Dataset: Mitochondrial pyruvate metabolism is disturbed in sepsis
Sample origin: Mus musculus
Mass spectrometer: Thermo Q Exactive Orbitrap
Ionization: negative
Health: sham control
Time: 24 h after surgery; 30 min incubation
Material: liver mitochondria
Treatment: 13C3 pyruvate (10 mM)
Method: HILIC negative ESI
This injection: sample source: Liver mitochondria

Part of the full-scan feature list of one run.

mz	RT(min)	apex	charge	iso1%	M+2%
208.064	4.30	3.7e8	-	-	-
208.064	4.50	4.7e8	-	-	-
212.074	4.53	1.9e7	-	-	-
235.973	4.53	1.6e7	-	-	-
208.064	4.75	6.4e8	-	-	-
208.064	4.83	7.3e8	-	-	-
307.988	4.87	1.6e7	-	-	-
307.988	4.91	1.7e7	-	-	-
208.064	4.92	8.7e8	-	-	-
208.064	4.95	9.2e8	-	-	-
208.064	5.02	9.8e8	1	7	5
307.988	5.04	1.7e7	1	5	4
417.135	5.05	8.5e7	1	15	9
208.064	5.08	9.3e8	-	-	-
307.988	5.29	1.6e7	-	-	-
208.064	5.53	8.1e8	-	-	-
212.074	5.85	1.6e7	-	-	-
212.074	6.09	1.8e7	-	-	-
141.017	6.40	1.6e7	-	-	-
141.017	6.45	1.6e7	-	-	-
141.017	6.53	1.8e7	-	-	-
141.017	6.62	1.7e7	-	-	-
116.928	6.70	1.7e7	-	-	-
116.928	6.77	1.8e7	-	-	-
141.017	6.77	1.8e7	-	-	-
116.928	6.84	1.7e7	-	-	-
141.017	6.87	1.7e7	-	-	-
116.928	6.90	1.8e7	-	-	-
141.017	6.95	1.7e7	-	-	-
141.017	7.00	1.9e7	-	-	-
116.928	7.02	1.8e7	-	-	-
141.017	7.13	2.0e7	-	-	-
141.017	7.28	2.3e7	-	-	-
141.017	7.34	2.4e7	-	-	-
116.928	7.43	2.2e7	-	-	-
141.017	7.54	2.5e7	-	-	-
234.975	7.61	3.8e7	-	-	-
141.017	7.70	2.5e7	-	-	-
234.975	7.82	4.0e7	-	-	-
234.975	8.11	3.8e7	-	-	-
